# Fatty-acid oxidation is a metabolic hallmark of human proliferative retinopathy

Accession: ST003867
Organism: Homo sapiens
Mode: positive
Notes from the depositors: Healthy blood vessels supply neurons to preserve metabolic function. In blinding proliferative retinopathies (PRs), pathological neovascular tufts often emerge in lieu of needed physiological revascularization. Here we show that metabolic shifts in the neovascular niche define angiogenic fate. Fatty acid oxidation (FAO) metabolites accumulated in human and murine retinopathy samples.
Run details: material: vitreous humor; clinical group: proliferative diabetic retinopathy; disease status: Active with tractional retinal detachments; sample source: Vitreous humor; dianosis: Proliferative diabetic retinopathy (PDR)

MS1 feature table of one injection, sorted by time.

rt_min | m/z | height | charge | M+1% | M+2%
8.53 | 276.119 | 3.1e5 | - | - | -
8.53 | 116.972 | 1.7e5 | - | - | -
8.53 | 162.137 | 1.5e5 | - | - | -
8.54 | 140.962 | 5.0e5 | - | - | -
8.54 | 114.956 | 2.4e5 | - | - | -
8.54 | 302.196 | 2.1e5 | - | - | -
8.55 | 140.996 | 1.8e6 | 1 | 4 | 37
8.55 | 198.087 | 1.3e6 | 1 | 9 | -
8.55 | 125.986 | 6.3e5 | - | - | -
8.55 | 188.978 | 2.9e5 | - | - | -
8.55 | 99.512 | 2.0e5 | - | - | -
8.55 | 118.086 | 1.1e6 | 1 | 5 | -
8.55 | 145.954 | 8.8e5 | - | - | -
8.55 | 161.969 | 4.9e5 | - | - | -
8.55 | 226.012 | 4.3e5 | 1 | 9 | 40
8.55 | 125.972 | 3.0e5 | - | - | -
8.55 | 115.964 | 2.2e5 | - | - | -
8.55 | 180.102 | 1.4e5 | - | - | -
8.56 | 182.022 | 2.0e5 | - | - | -
8.56 | 163.965 | 1.9e5 | - | - | -
8.57 | 114.066 | 7.8e5 | - | - | -
8.57 | 111.020 | 5.3e5 | - | - | -
8.57 | 181.014 | 1.8e5 | - | - | -
8.58 | 286.101 | 6.6e5 | 1 | 11 | -
8.58 | 302.075 | 3.5e5 | 1 | 10 | 11
8.58 | 112.018 | 2.2e5 | - | - | -
8.60 | 125.986 | 6.7e5 | - | - | -
8.61 | 128.019 | 1.8e6 | - | - | -
8.62 | 206.140 | 5.0e5 | - | - | -
8.62 | 94.545 | 1.4e5 | - | - | -
8.62 | 123.040 | 1.8e6 | - | - | -
8.64 | 100.076 | 4.9e5 | - | - | -
8.64 | 152.032 | 4.8e5 | - | - | -
8.64 | 83.037 | 3.8e5 | - | - | -
8.64 | 298.966 | 2.6e5 | - | - | -
8.64 | 277.073 | 1.8e5 | - | - | -
8.64 | 259.935 | 1.4e5 | - | - | -
8.65 | 141.000 | 9.9e5 | - | - | -
8.65 | 217.107 | 6.8e5 | - | - | -
8.65 | 268.960 | 3.2e5 | - | - | -
8.65 | 200.973 | 2.7e5 | 1 | 22 | 29
8.65 | 73.532 | 2.6e5 | - | - | -
8.65 | 218.984 | 2.3e5 | - | - | -
8.65 | 279.159 | 2.2e5 | - | - | -
8.65 | 371.101 | 1.6e5 | - | - | -
8.66 | 144.982 | 1.1e6 | - | - | -
8.66 | 94.545 | 9.2e5 | - | - | -
8.66 | 95.044 | 8.8e5 | - | - | -
8.66 | 224.990 | 6.8e5 | - | - | -
8.66 | 124.041 | 5.0e5 | - | - | -
8.66 | 309.974 | 4.9e5 | - | - | -
8.66 | 257.939 | 3.7e5 | - | - | -
8.66 | 286.958 | 3.7e5 | - | - | -
8.66 | 268.948 | 3.6e5 | - | - | -
8.66 | 141.051 | 3.4e5 | - | - | -
8.66 | 170.047 | 3.4e5 | - | - | -
8.66 | 255.091 | 3.2e5 | 1 | 17 | -
8.66 | 193.063 | 3.0e5 | - | - | -
8.66 | 114.558 | 2.9e5 | - | - | -
8.66 | 355.980 | 2.8e5 | 1 | 31 | 39
8.66 | 268.013 | 2.6e5 | - | - | -
8.66 | 83.015 | 2.6e5 | - | - | -
8.66 | 84.011 | 2.4e5 | - | - | -
8.66 | 423.955 | 2.3e5 | - | - | -
8.66 | 311.972 | 2.2e5 | - | - | -
8.66 | 151.246 | 2.0e5 | - | - | -
8.66 | 250.950 | 1.7e5 | - | - | -
8.66 | 165.113 | 1.6e5 | - | - | -
8.66 | 288.956 | 1.5e5 | - | - | -
8.66 | 293.974 | 1.4e5 | - | - | -
8.66 | 292.977 | 1.4e5 | - | - | -
8.67 | 129.020 | 1.8e6 | 1 | 7 | 4
8.67 | 82.014 | 1.8e6 | - | - | -
8.67 | 130.086 | 8.7e5 | - | - | -
8.67 | 94.547 | 6.7e5 | - | - | -
8.67 | 291.976 | 4.0e5 | - | - | -
8.67 | 164.067 | 3.5e5 | 1 | 19 | 19
8.67 | 337.969 | 3.3e5 | - | - | -
8.68 | 243.000 | 1.1e6 | 1 | 10 | 14
8.68 | 83.536 | 6.0e5 | - | - | -
8.68 | 83.038 | 4.9e5 | - | - | -
8.68 | 100.024 | 3.1e5 | - | - | -
8.68 | 240.953 | 1.7e5 | - | - | -
8.68 | 269.011 | 1.7e5 | - | - | -
8.68 | 323.091 | 1.6e5 | - | - | -
8.69 | 262.129 | 7.5e5 | 1 | 17 | -
8.69 | 197.041 | 4.9e5 | 1 | 16 | 17
8.69 | 146.030 | 3.7e5 | - | - | -
8.69 | 73.532 | 2.1e5 | - | - | -
8.69 | 91.542 | 1.8e5 | - | - | -
8.69 | 310.975 | 1.5e5 | - | - | -
8.69 | 83.060 | 1.7e6 | 1 | 4 | -
8.69 | 154.036 | 5.1e5 | - | - | -
8.69 | 124.041 | 4.5e5 | - | - | -
8.69 | 163.123 | 4.2e5 | 1 | 11 | -
8.69 | 262.165 | 3.1e5 | - | - | -
8.69 | 238.067 | 1.9e5 | - | - | -
8.73 | 146.092 | 2.1e6 | 1 | 4 | -
8.73 | 84.081 | 2.6e5 | - | - | -
8.73 | 166.053 | 2.4e5 | - | - | -
8.74 | 203.139 | 3.0e5 | - | - | -
8.74 | 195.123 | 1.9e5 | - | - | -
8.76 | 182.985 | 5.0e5 | - | - | -
8.77 | 205.129 | 3.0e5 | - | - | -
8.77 | 176.128 | 2.2e5 | - | - | -
8.77 | 195.102 | 1.6e5 | - | - | -
8.77 | 160.023 | 1.5e5 | - | - | -
8.78 | 141.000 | 7.9e5 | - | - | -
8.78 | 230.186 | 6.7e5 | - | - | -
8.78 | 90.526 | 6.5e5 | - | - | -
8.78 | 280.993 | 2.4e5 | - | - | -
8.78 | 257.977 | 1.9e5 | - | - | -
8.78 | 166.086 | 1.5e5 | - | - | -
8.79 | 330.170 | 3.5e5 | 2 | 41 | -
8.79 | 204.202 | 3.4e5 | - | - | -
8.79 | 172.133 | 3.2e5 | - | - | -
8.80 | 203.793 | 4.9e5 | - | - | -
8.80 | 239.966 | 4.5e5 | 1 | 15 | 15
8.80 | 85.027 | 2.3e5 | - | - | -
8.81 | 205.120 | 1.3e6 | 1 | 10 | -
8.81 | 122.547 | 6.1e5 | - | - | -
8.81 | 152.947 | 3.7e5 | - | - | -
8.82 | 203.793 | 5.9e5 | - | - | -
8.82 | 242.079 | 5.4e5 | 1 | 7 | -
8.82 | 429.220 | 3.5e5 | 1 | 13 | -
8.82 | 81.521 | 2.7e5 | - | - | -
8.82 | 407.239 | 1.9e5 | - | - | -
8.82 | 183.005 | 1.9e5 | - | - | -
8.83 | 85.028 | 1.7e6 | 1 | 3 | -
8.83 | 273.955 | 4.5e5 | - | - | -
8.83 | 203.790 | 2.6e5 | - | - | -
8.83 | 149.060 | 1.9e5 | - | - | -
8.83 | 100.112 | 1.5e5 | - | - | -
8.83 | 185.023 | 5.4e5 | - | - | -
8.83 | 111.039 | 5.3e5 | - | - | -
8.83 | 296.971 | 4.6e5 | - | - | -
8.83 | 99.531 | 4.5e5 | - | - | -
8.83 | 89.060 | 1.8e5 | - | - | -
8.83 | 385.902 | 1.8e5 | - | - | -
8.83 | 205.546 | 1.6e5 | - | - | -
8.83 | 102.535 | 1.6e5 | - | - | -
8.83 | 202.713 | 1.4e5 | - | - | -
8.84 | 255.944 | 1.6e6 | 1 | 6 | -
8.84 | 141.000 | 7.1e5 | - | - | -
8.84 | 125.984 | 2.3e5 | - | - | -
8.84 | 79.018 | 2.0e5 | - | - | -
8.84 | 88.953 | 1.6e5 | - | - | -
8.85 | 214.917 | 1.5e6 | 1 | 5 | -
8.85 | 168.016 | 8.7e5 | 1 | 10 | -
8.85 | 158.118 | 1.7e5 | - | - | -
8.86 | 90.526 | 1.1e6 | - | - | -
8.86 | 232.928 | 4.9e5 | - | - | -
8.86 | 171.006 | 3.1e5 | - | - | -
8.86 | 300.915 | 2.1e5 | - | - | -
8.86 | 70.013 | 1.9e5 | - | - | -
8.87 | 102.034 | 1.2e6 | - | - | -
8.87 | 141.000 | 8.0e5 | 1 | 7 | -
8.87 | 129.979 | 6.2e5 | - | - | -
8.87 | 156.102 | 5.4e5 | 1 | 8 | -
8.87 | 250.178 | 2.0e5 | - | - | -
8.87 | 323.931 | 1.9e5 | - | - | -
8.87 | 394.858 | 1.7e5 | - | - | -
8.88 | 208.039 | 6.8e5 | - | - | -
8.88 | 344.875 | 1.9e5 | - | - | -
8.88 | 127.982 | 1.9e5 | - | - | -
8.89 | 144.982 | 1.2e6 | - | - | -
8.89 | 282.905 | 5.9e5 | - | - | -
8.89 | 193.974 | 2.5e5 | - | - | -
8.90 | 273.144 | 1.5e5 | - | - | -
8.90 | 138.055 | 1.9e6 | - | - | -
8.91 | 144.982 | 1.2e6 | - | - | -
8.92 | 118.086 | 2.2e6 | - | - | -
8.92 | 171.149 | 1.8e6 | - | - | -
8.92 | 147.121 | 1.6e6 | 1 | 5 | -
8.93 | 229.129 | 4.7e5 | 1 | 11 | -
8.94 | 160.037 | 7.9e5 | 1 | 6 | -
8.94 | 176.011 | 5.7e5 | - | - | -
8.94 | 125.989 | 1.7e5 | - | - | -
8.95 | 203.139 | 4.5e5 | 1 | 14 | -
8.95 | 244.014 | 3.1e5 | - | - | -
8.96 | 247.175 | 3.7e5 | - | - | -
8.96 | 246.012 | 1.9e5 | - | - | -
8.96 | 248.149 | 1.7e6 | 1 | 11 | -
8.96 | 350.892 | 2.9e5 | - | - | -
8.96 | 162.167 | 2.2e5 | - | - | -
8.97 | 228.069 | 3.0e5 | - | - | -
8.97 | 102.091 | 2.2e5 | - | - | -
8.98 | 246.171 | 2.2e6 | - | - | -
8.98 | 200.068 | 7.8e5 | - | - | -
8.98 | 123.092 | 6.8e5 | - | - | -
8.98 | 142.086 | 6.3e5 | - | - | -
8.98 | 161.114 | 2.4e5 | - | - | -
8.99 | 125.021 | 5.0e5 | - | - | -
8.99 | 103.039 | 3.7e5 | - | - | -
9.00 | 162.347 | 1.4e6 | 1 | 8 | -
9.00 | 161.879 | 8.8e5 | - | - | -
9.00 | 345.199 | 8.2e5 | 1 | 20 | -
9.00 | 161.877 | 3.9e5 | 1 | 20 | -
9.00 | 506.304 | 2.3e5 | - | - | -
9.01 | 323.217 | 8.9e5 | 1 | 25 | -
9.01 | 143.081 | 8.0e5 | - | - | -
9.01 | 161.114 | 1.9e5 | - | - | -
9.01 | 161.785 | 1.7e5 | - | - | -
9.02 | 176.128 | 2.8e5 | - | - | -
9.02 | 353.219 | 2.3e5 | - | - | -
9.03 | 301.173 | 1.8e6 | 1 | 14 | -
9.03 | 188.128 | 7.5e5 | - | - | -
9.03 | 79.021 | 1.8e5 | - | - | -
9.03 | 269.124 | 5.5e5 | - | - | -
9.03 | 102.034 | 4.0e5 | - | - | -
9.04 | 279.191 | 1.2e6 | 1 | 18 | -
9.04 | 195.123 | 2.4e5 | - | - | -
9.04 | 273.121 | 2.2e5 | - | - | -
9.04 | 170.027 | 2.1e5 | - | - | -
9.06 | 156.042 | 2.1e6 | 1 | 5 | 9
9.06 | 235.165 | 5.7e5 | - | - | -
9.07 | 119.083 | 6.9e5 | - | - | -
9.10 | 90.526 | 3.0e5 | - | - | -
9.11 | 288.922 | 2.5e5 | - | - | -
9.13 | 144.982 | 1.2e6 | - | - | -
9.13 | 146.980 | 5.4e5 | - | - | -
9.13 | 220.118 | 2.3e5 | - | - | -
9.13 | 220.934 | 2.1e5 | - | - | -
9.14 | 245.150 | 4.1e5 | 1 | 11 | -
9.16 | 141.000 | 8.9e5 | - | - | -
9.16 | 217.107 | 6.5e5 | - | - | -
9.17 | 250.178 | 2.0e5 | 1 | 18 | -
9.18 | 241.031 | 8.0e5 | - | - | -
9.18 | 204.123 | 6.5e5 | - | - | -
9.20 | 229.118 | 4.5e5 | 1 | 11 | 13
9.22 | 217.107 | 7.4e5 | - | - | -
9.23 | 158.092 | 4.6e5 | - | - | -
9.23 | 175.114 | 3.0e5 | - | - | -
9.23 | 202.118 | 2.6e5 | 1 | 11 | -
9.23 | 152.071 | 2.5e5 | - | - | -
9.23 | 292.198 | 1.5e5 | - | - | -
9.24 | 116.071 | 7.3e5 | - | - | -
9.25 | 158.092 | 7.1e5 | 1 | 6 | -
9.25 | 144.102 | 7.1e5 | - | - | -
9.25 | 130.097 | 6.2e5 | - | - | -
9.25 | 259.071 | 2.5e5 | - | - | -
9.25 | 157.108 | 1.8e5 | - | - | -
9.26 | 281.053 | 2.4e5 | 1 | 13 | -
9.26 | 409.159 | 1.5e5 | - | - | -
9.27 | 197.101 | 2.2e6 | 1 | 7 | -
9.27 | 176.116 | 1.1e6 | - | - | -
9.27 | 371.212 | 6.6e5 | 1 | 12 | -
9.27 | 349.230 | 5.1e5 | 1 | 12 | -
9.27 | 179.090 | 3.2e5 | 1 | 9 | -
9.27 | 175.383 | 1.7e5 | - | - | -
9.28 | 219.083 | 7.4e5 | 1 | 6 | -
9.28 | 70.065 | 1.6e5 | - | - | -
9.29 | 213.075 | 3.3e5 | - | - | -
9.29 | 276.101 | 1.5e5 | - | - | -
9.30 | 217.155 | 1.9e6 | 1 | 10 | -
9.31 | 189.134 | 1.2e6 | - | - | -
9.32 | 84.960 | 1.2e6 | - | - | -
9.32 | 132.102 | 6.5e5 | - | - | -
9.32 | 223.988 | 1.8e5 | - | - | -
9.33 | 332.229 | 3.8e5 | - | - | -
9.35 | 212.103 | 2.0e6 | - | - | -
9.35 | 325.152 | 3.3e5 | - | - | -
9.35 | 177.061 | 2.9e5 | - | - | -
9.36 | 182.058 | 4.9e5 | - | - | -
9.36 | 70.065 | 3.4e5 | - | - | -
9.36 | 391.284 | 2.9e5 | - | - | -
9.36 | 143.827 | 2.4e5 | - | - | -
9.37 | 83.060 | 5.5e5 | - | - | -
9.37 | 122.547 | 1.6e5 | - | - | -
9.37 | 298.053 | 1.5e5 | - | - | -
9.38 | 143.265 | 2.6e5 | - | - | -
9.38 | 239.032 | 1.6e5 | - | - | -
9.38 | 84.080 | 1.5e5 | - | - | -
9.40 | 144.106 | 2.0e6 | 1 | 19 | -
9.41 | 130.086 | 4.8e5 | - | - | -
9.42 | 84.081 | 1.5e5 | - | - | -
9.43 | 367.143 | 2.6e5 | 1 | 15 | -
9.43 | 141.114 | 1.7e5 | - | - | -
9.43 | 141.066 | 1.5e5 | - | - | -
9.44 | 191.077 | 9.0e5 | - | - | -
9.44 | 115.087 | 8.7e5 | - | - | -
9.44 | 141.000 | 7.8e5 | - | - | -
9.44 | 84.960 | 7.4e5 | - | - | -
9.44 | 133.097 | 2.0e6 | 1 | 4 | -
9.44 | 201.160 | 2.1e5 | - | - | -
9.44 | 128.071 | 1.8e5 | - | - | -
9.44 | 155.079 | 1.8e5 | - | - | -
9.45 | 110.071 | 9.2e5 | - | - | -
9.45 | 70.065 | 3.5e5 | - | - | -
9.45 | 234.085 | 3.2e5 | - | - | -
9.46 | 129.102 | 1.6e6 | - | - | -
9.46 | 231.065 | 4.2e5 | - | - | -
9.47 | 331.165 | 3.7e5 | 1 | 14 | -
9.47 | 359.164 | 3.2e5 | - | - | -
9.47 | 170.092 | 2.4e5 | - | - | -
9.47 | 202.119 | 2.2e5 | - | - | -
9.47 | 226.086 | 1.8e5 | - | - | -
9.48 | 191.077 | 1.7e6 | 1 | 6 | -
9.48 | 176.122 | 7.4e5 | - | - | -
9.48 | 253.047 | 2.3e5 | - | - | -
9.48 | 353.147 | 1.8e5 | - | - | -
9.49 | 129.102 | 1.5e6 | 1 | 6 | -
9.49 | 72.081 | 7.2e5 | - | - | -
9.49 | 402.182 | 5.1e5 | 1 | 22 | -
9.49 | 245.150 | 3.0e5 | - | - | -
9.49 | 521.235 | 1.7e5 | - | - | -
9.50 | 147.116 | 2.5e5 | - | - | -
9.51 | 144.982 | 8.5e5 | - | - | -
9.51 | 204.134 | 1.8e5 | - | - | -
9.51 | 215.139 | 8.0e5 | 1 | 11 | -
9.51 | 226.116 | 2.5e5 | - | - | -
9.51 | 194.033 | 1.4e5 | - | - | -
9.52 | 72.081 | 9.5e5 | 1 | 4 | -
9.52 | 157.074 | 1.7e5 | - | - | -
9.52 | 248.113 | 1.6e5 | - | - | -
9.53 | 110.071 | 1.8e6 | 1 | 5 | -
9.54 | 189.134 | 1.9e6 | 1 | 7 | -
9.54 | 141.000 | 8.8e5 | - | - | -
9.54 | 217.107 | 7.1e5 | - | - | -
9.55 | 84.960 | 6.9e5 | - | - | -
9.55 | 200.041 | 4.4e5 | - | - | -
9.55 | 205.155 | 3.4e5 | 1 | 7 | -
9.59 | 110.071 | 1.2e6 | - | - | -
9.59 | 166.086 | 2.2e5 | - | - | -
9.60 | 217.155 | 2.2e5 | 1 | 12 | -
9.62 | 203.139 | 4.0e5 | 1 | 11 | -
9.63 | 191.139 | 3.4e5 | 1 | 9 | -
9.63 | 225.121 | 2.0e5 | 1 | 10 | -
9.70 | 230.152 | 3.0e5 | 1 | 13 | -
9.72 | 217.107 | 6.9e5 | - | - | -
9.73 | 118.065 | 6.9e5 | - | - | -
9.74 | 302.135 | 3.1e5 | 1 | 15 | -
9.79 | 125.986 | 2.3e6 | - | - | -
9.79 | 204.153 | 2.2e6 | 1 | 3 | -
9.79 | 204.147 | 3.6e5 | 1 | 8 | -
9.79 | 126.103 | 3.0e5 | 1 | 8 | -
9.79 | 172.108 | 2.4e5 | - | - | -
9.80 | 161.128 | 2.2e6 | 1 | 7 | -
9.80 | 225.132 | 1.4e5 | - | - | -
9.81 | 130.086 | 5.5e5 | - | - | -
9.81 | 275.160 | 1.5e5 | - | - | -
9.85 | 141.000 | 8.4e5 | - | - | -
9.85 | 130.159 | 2.0e5 | - | - | -
9.87 | 144.982 | 9.2e5 | - | - | -
9.89 | 178.086 | 6.3e5 | 1 | 10 | -
9.91 | 288.922 | 1.9e5 | - | - | -
9.95 | 170.092 | 1.5e6 | - | - | -
9.96 | 141.000 | 8.7e5 | - | - | -
9.96 | 114.091 | 7.6e5 | - | - | -
9.96 | 149.023 | 6.8e5 | - | - | -
9.96 | 265.112 | 2.6e5 | 1 | 12 | -
9.97 | 217.107 | 7.0e5 | - | - | -
9.97 | 84.960 | 5.2e5 | - | - | -
9.99 | 171.149 | 1.9e6 | - | - | -
9.99 | 175.119 | 8.2e5 | - | - | -
9.99 | 83.060 | 4.8e5 | - | - | -
10.01 | 170.096 | 2.0e5 | 1 | 19 | 35
10.02 | 149.023 | 6.0e5 | - | - | -
10.03 | 214.056 | 3.0e5 | - | - | -
10.04 | 171.089 | 2.0e5 | - | - | -
10.04 | 126.103 | 1.9e5 | - | - | -
10.04 | 143.118 | 1.7e5 | - | - | -
10.05 | 162.112 | 7.7e5 | - | - | -
10.06 | 152.071 | 2.4e5 | - | - | -
10.09 | 244.111 | 1.6e5 | - | - | -
10.10 | 162.112 | 7.1e5 | - | - | -
10.12 | 125.986 | 2.0e6 | - | - | -
10.12 | 144.102 | 8.4e5 | - | - | -
10.12 | 161.128 | 6.4e5 | 1 | 7 | -
10.15 | 83.060 | 4.6e5 | - | - | -
10.16 | 241.155 | 1.9e6 | 1 | 12 | 1
10.21 | 217.107 | 7.5e5 | - | - | -
10.21 | 149.023 | 7.0e5 | - | - | -
10.28 | 178.086 | 2.0e5 | 1 | 13 | -
10.33 | 231.170 | 4.7e5 | 1 | 12 | -
10.35 | 217.107 | 7.6e5 | - | - | -
10.39 | 124.087 | 6.7e5 | - | - | -
10.40 | 114.091 | 7.6e5 | - | - | -
10.41 | 252.134 | 8.2e5 | 1 | 12 | -
10.43 | 220.106 | 1.2e6 | 1 | 9 | -
10.43 | 192.074 | 9.3e5 | - | - | -
10.43 | 124.087 | 8.1e5 | - | - | -
10.44 | 198.124 | 1.7e6 | 1 | 9 | -
10.44 | 154.134 | 3.3e5 | 1 | 9 | -
10.44 | 236.079 | 3.2e5 | 1 | 9 | 6
10.44 | 214.056 | 2.8e5 | - | - | -
10.45 | 217.107 | 7.2e5 | - | - | -
10.46 | 149.023 | 6.8e5 | - | - | -
10.47 | 104.107 | 1.7e6 | - | - | -
10.47 | 192.074 | 1.1e6 | 1 | 8 | -
10.47 | 124.087 | 8.2e5 | 1 | 6 | -
10.48 | 171.096 | 7.0e5 | - | - | -
10.48 | 217.107 | 6.9e5 | - | - | -
10.49 | 167.013 | 1.0e6 | - | - | -
10.49 | 83.060 | 4.6e5 | - | - | -
10.50 | 104.107 | 1.9e6 | 1 | 6 | -
10.50 | 182.985 | 4.7e5 | - | - | -
10.50 | 296.066 | 3.6e5 | - | - | -
10.52 | 192.074 | 1.1e6 | - | - | -
10.52 | 118.065 | 6.5e5 | - | - | -
